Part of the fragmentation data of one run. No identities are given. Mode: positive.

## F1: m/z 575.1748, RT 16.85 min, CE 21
414.403 999
67.882 948
313.282 946
537.903 936
64.977 924
534.747 860
249.031 817

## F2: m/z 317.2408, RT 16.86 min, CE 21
102.128 999
254.248 71
90.905 68
54.048 65
87.054 63

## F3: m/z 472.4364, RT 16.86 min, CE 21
102.128 999
111.010 274
73.786 266
204.460 265
98.727 262
172.238 253
166.668 251
107.357 245
173.229 237
155.190 232

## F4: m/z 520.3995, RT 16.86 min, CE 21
157.812 999
89.911 995
313.085 987
265.175 925
139.069 917
65.993 913
106.136 877
126.085 874
135.110 839

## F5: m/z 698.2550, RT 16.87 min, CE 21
698.255 999
295.103 731
369.123 605
221.085 596
239.095 504
102.128 495
299.061 451
625.112 386
88.112 377
425.493 326
306.383 325
255.803 316
391.896 315
585.752 313

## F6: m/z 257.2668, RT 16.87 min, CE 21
257.267 999
195.013 29
196.005 23
194.010 10
171.018 9
84.877 9
76.099 8

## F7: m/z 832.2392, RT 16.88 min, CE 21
832.236 999
355.071 568
299.062 173
281.051 126
415.036 105
359.030 100
239.095 90
576.166 81
225.042 81
579.213 75
221.085 74
102.127 71
174.852 70
415.299 70

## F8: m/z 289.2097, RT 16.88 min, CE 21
88.112 999
58.042 120
124.833 117
116.914 101
275.868 99

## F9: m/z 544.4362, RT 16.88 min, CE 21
227.083 999
167.994 618
208.814 599
97.128 590
97.999 539
360.192 533
102.128 516
95.013 488
80.896 479

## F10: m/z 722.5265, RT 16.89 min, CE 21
722.526 999
663.453 355
607.391 330
551.328 264
495.266 93
526.977 27
315.162 26
461.164 25
182.041 25
268.114 22

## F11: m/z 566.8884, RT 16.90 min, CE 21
158.964 999
310.310 944
327.337 892
282.280 870
309.328 705
283.282 687
310.331 669
299.305 646
300.309 633
430.915 587
106.001 478
328.340 470
263.010 411
196.800 401

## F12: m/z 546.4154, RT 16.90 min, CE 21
156.138 999
546.408 368
80.948 290
113.135 251

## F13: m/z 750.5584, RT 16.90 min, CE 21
88.112 999
750.558 577

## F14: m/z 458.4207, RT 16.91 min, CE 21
88.112 999
408.483 530
102.887 523
193.983 517
304.227 514
217.031 511
371.199 488
58.084 485

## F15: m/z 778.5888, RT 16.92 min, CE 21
116.143 999
116.107 910
645.351 161
135.958 156

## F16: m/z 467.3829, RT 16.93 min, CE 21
367.135 999
413.358 989
180.076 936
76.041 917
400.680 905
304.708 869
98.868 859
429.434 816

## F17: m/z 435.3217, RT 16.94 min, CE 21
435.325 999
202.090 491
274.204 276
113.992 267
117.979 261
171.972 245
389.703 241

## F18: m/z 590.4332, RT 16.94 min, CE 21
102.128 999
590.431 391
445.296 159
526.574 140

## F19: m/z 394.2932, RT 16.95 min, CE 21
209.117 999
149.023 650
150.028 508
394.299 456
354.134 379
57.073 355
64.977 354
352.741 353
67.098 319

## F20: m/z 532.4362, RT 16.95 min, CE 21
142.123 999
58.377 295
215.651 268
62.396 259
154.768 243
88.813 241
339.348 234
493.812 231
176.375 213
131.804 209
156.314 208
78.622 203

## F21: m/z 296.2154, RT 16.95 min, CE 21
296.216 999
207.186 429
125.107 215

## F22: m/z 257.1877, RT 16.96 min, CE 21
257.187 999
195.013 31
59.938 10
175.175 10
73.088 9
139.982 9
226.805 9
196.893 8

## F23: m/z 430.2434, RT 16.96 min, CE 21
158.964 999
430.243 633
64.977 140
60.081 115
311.295 98
239.272 54
65.023 52
376.142 52
350.666 49

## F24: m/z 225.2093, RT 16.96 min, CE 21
102.128 999
100.112 845
203.086 439
88.112 131

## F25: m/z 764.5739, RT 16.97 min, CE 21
102.128 999
764.574 343

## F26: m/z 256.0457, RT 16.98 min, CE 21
256.046 999
194.009 614
125.107 102
88.076 76

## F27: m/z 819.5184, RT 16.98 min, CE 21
156.175 999
117.086 350
631.632 333
260.825 325
134.898 322
168.072 282
142.017 276

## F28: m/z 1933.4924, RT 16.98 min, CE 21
1242.595 999
371.543 941
623.878 941
341.266 899
307.017 880
915.430 872
593.871 863
264.952 816

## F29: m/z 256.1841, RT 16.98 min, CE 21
256.184 999
194.009 44
125.107 7
88.076 6

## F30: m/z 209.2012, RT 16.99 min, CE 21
209.201 999
149.023 38
167.034 6

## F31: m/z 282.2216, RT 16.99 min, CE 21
282.222 999
54.046 40
75.007 38
73.089 37

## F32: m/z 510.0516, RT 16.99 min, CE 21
321.434 999
132.814 910
350.451 901
467.264 898
174.488 881
91.916 877
469.419 871
82.741 847
102.805 790

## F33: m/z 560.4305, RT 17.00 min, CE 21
170.154 999
158.964 691
102.084 503
99.942 455
133.082 437
259.226 405
87.070 394
94.100 393

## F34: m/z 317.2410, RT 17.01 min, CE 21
102.128 999
101.031 84

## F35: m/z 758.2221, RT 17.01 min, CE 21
758.221 999
299.062 270
281.050 145
415.035 123
503.107 123
359.028 115
355.070 104
429.088 99
149.045 69
221.084 65
341.019 62
225.044 46
239.095 39
580.888 28

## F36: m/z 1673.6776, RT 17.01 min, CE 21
201.960 999
965.177 986
235.565 972
619.678 953
172.457 931
168.747 900

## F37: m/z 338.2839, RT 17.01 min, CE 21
338.286 999
256.263 915
321.315 193
303.305 93

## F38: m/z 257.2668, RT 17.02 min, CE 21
257.267 999
195.013 26
194.009 11
54.928 8
126.110 8

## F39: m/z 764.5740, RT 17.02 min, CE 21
102.128 999
103.131 349
640.357 133
294.257 130
109.960 128
83.956 125
211.154 125
188.773 111
124.907 103

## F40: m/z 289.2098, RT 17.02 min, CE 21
88.112 999
195.232 107
201.807 102
152.122 98
263.297 92
196.873 89

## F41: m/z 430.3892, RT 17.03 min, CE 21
158.964 999
60.081 139
430.389 100
64.977 100
98.984 62
151.824 48
67.979 47
53.940 47
61.978 46
383.749 41
62.018 39

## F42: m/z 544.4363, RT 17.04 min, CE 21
227.084 999
158.964 915
532.268 890
64.977 884
426.030 877
93.898 789

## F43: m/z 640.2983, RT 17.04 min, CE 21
102.128 999
103.131 203
483.581 188
248.812 164
507.890 153
327.915 147
94.870 139

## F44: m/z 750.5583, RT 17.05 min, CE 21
88.112 999
750.558 548

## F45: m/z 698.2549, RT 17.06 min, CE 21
698.254 999
221.084 486
295.104 360
239.095 327
369.122 313
193.825 301
225.043 253
168.870 216
310.230 212
160.051 212

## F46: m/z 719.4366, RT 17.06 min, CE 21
90.560 999
224.548 969
140.318 965
168.105 925
160.937 915
187.320 891
254.430 878
76.076 855
97.749 843

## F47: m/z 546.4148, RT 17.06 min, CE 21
156.138 999
80.948 340
365.104 323
495.895 302
201.928 298
167.148 297
110.980 290
126.901 289
272.068 278

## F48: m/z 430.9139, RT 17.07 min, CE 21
158.964 999
430.913 194
60.081 191
64.977 100
98.984 67
145.088 51
136.047 48
131.080 46
214.905 44
384.672 41
53.990 40

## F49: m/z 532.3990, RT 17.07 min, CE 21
142.123 999
202.067 367
202.090 298
117.997 206
324.196 196
295.988 194
182.073 190
270.325 190
72.969 181

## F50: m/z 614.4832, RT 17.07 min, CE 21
614.481 999
133.086 237
89.060 236
386.662 216
415.749 194
277.329 191
195.905 185
74.963 184
122.934 183
586.348 182
117.990 177

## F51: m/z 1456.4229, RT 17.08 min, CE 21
741.828 999
1294.939 969
269.638 732
972.434 671

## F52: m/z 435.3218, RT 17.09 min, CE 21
435.326 999
368.045 276
139.047 249
254.860 241
149.141 237
227.875 223
139.040 221

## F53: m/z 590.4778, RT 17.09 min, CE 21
102.128 999
134.916 171
80.898 168
282.999 166
180.011 166
487.711 163
95.920 156
180.874 151

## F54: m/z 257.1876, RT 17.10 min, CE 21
257.188 999
195.012 32
196.005 16
62.033 12
135.967 10
125.107 10
84.056 9
252.870 9
76.959 9
141.940 9
189.213 8

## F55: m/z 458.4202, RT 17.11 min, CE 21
88.112 999
97.121 797
66.060 768
86.938 744
181.159 741
171.839 703
118.840 695
90.958 669
99.954 668

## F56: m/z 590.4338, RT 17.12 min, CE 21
102.128 999
590.428 381
270.215 153
459.243 131
99.975 125
450.328 125
87.880 122
218.162 118

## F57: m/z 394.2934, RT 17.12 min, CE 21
209.118 999
150.026 573
151.028 461
149.023 452
306.165 441
285.204 398
116.858 392
130.046 339
116.130 337

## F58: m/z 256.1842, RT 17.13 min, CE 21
256.184 999
194.009 44
157.079 5
88.076 5

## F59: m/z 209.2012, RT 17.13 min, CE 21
209.201 999
149.023 36

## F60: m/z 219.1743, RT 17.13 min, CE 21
219.174 999
201.998 21

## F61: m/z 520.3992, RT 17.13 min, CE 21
446.529 999
69.923 875
501.668 860
72.026 769

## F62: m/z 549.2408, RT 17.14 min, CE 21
426.769 999
74.431 969
64.365 966
197.416 961
446.698 942
397.516 926
181.700 920
130.874 919
60.619 896
63.542 894
245.697 894
150.615 873
138.725 845
115.582 838

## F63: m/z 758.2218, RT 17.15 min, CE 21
758.220 999
299.062 273
359.029 166
281.051 164
415.036 160
429.087 143
149.045 143
503.107 124
355.070 88
239.095 75
221.084 72
341.017 63
355.763 32
139.020 32

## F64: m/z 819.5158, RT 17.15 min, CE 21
156.175 999
240.131 803
485.584 724
133.036 706
528.107 691
425.365 628

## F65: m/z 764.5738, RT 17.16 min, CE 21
102.128 999
764.574 360

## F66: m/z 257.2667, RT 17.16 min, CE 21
257.267 999
195.012 25
196.005 20
78.061 9
129.856 9
160.955 9
115.949 8
100.916 8

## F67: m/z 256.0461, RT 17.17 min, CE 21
256.046 999
194.009 597
125.107 87

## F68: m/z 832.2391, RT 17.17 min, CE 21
832.238 999
355.069 556
221.085 174
281.051 146
299.062 133
225.043 110
415.038 94
239.095 81
108.949 77
341.019 73
105.998 68

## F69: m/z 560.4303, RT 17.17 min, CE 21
170.154 999
264.272 564
518.448 531
102.127 509
93.058 490

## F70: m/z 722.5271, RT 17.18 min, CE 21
722.527 999
663.453 359
607.391 280
551.327 173
495.266 104
356.406 27
643.259 26
136.004 26
256.145 25
356.377 25
122.006 24
647.029 24
138.018 23
213.260 22

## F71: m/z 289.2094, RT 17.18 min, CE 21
88.112 999
169.038 124
119.113 123
61.952 120

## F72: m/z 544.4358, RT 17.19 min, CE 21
156.138 999
212.114 315
169.086 305
187.020 303
200.921 298
461.395 297
114.083 280
371.995 277
97.940 248

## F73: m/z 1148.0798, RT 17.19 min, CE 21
130.685 999
233.334 979
974.130 967
149.414 838
234.402 831

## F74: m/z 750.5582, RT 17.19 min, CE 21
88.112 999
750.558 616

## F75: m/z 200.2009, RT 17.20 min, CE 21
200.201 999
140.143 334
168.175 8

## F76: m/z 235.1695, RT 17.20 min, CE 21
235.169 999
235.217 42
235.204 28
234.141 13

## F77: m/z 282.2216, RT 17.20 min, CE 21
282.222 999
83.937 43
115.881 43
212.170 41
118.882 40
164.076 39

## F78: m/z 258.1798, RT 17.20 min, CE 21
258.179 999
196.004 85
211.040 33
211.121 32
79.985 28
98.126 27

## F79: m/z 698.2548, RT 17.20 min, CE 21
698.256 999
221.085 437
239.095 430
295.103 407
369.120 339
225.043 285
111.029 235
317.300 218
101.083 185

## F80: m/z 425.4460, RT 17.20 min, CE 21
203.085 999
285.339 200
136.957 188
163.884 187
161.146 177
255.774 171

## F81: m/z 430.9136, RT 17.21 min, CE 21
158.964 999
430.913 169
64.977 141
60.081 126
215.879 61
86.058 60
126.123 59
60.955 54
303.911 52
91.013 52
149.106 52
83.021 50
193.123 50

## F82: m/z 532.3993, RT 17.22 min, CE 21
142.123 999
116.873 201
114.887 197
310.083 197
305.731 196
139.838 189

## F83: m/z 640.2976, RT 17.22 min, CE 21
102.128 999
103.131 174
93.971 168
385.466 163
326.990 162
272.880 137
116.853 136
241.827 135
378.811 133
158.008 126
273.778 124
84.926 124
299.305 123

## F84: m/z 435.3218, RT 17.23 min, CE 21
435.325 999
89.100 260
358.009 233
129.034 232
95.968 232
312.383 221
209.059 214
82.971 208
375.233 206

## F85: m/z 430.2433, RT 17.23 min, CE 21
158.964 999
430.243 699
60.081 161
311.295 78
305.258 66
52.042 59
267.824 58
240.089 58
50.993 57
177.992 53

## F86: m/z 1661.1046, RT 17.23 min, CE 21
1321.123 999
1026.441 903
625.078 894
497.244 867
276.845 831
1188.227 803
374.156 793
1438.417 787
581.342 737

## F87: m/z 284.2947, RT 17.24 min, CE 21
284.295 999
203.085 15

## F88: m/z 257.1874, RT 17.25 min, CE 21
257.188 999
195.012 26
194.010 10
147.136 9
82.940 9
242.958 8
171.867 8

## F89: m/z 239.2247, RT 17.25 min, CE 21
102.128 999
239.225 92
73.958 62
236.733 62
51.054 60

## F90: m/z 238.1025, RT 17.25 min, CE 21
131.086 999
132.089 815
238.106 560
58.002 345
112.886 325
76.915 323

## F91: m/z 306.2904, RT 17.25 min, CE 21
306.292 999
66.804 96
273.421 90
105.686 82
213.776 82
79.569 81
220.411 80
174.651 80
141.738 75
66.362 75
128.596 72
108.526 72
80.501 71

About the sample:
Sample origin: Homo sapiens; human cytomegalovirus
Mass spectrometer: Thermo Orbitrap Exploris 240
Time: 72 hours post infection
Dose: 100 ug/mL
Material: cultured primary fibroblast cells
Strain: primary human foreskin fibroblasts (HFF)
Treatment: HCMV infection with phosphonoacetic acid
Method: positive mode, reversed phase C18
Dataset: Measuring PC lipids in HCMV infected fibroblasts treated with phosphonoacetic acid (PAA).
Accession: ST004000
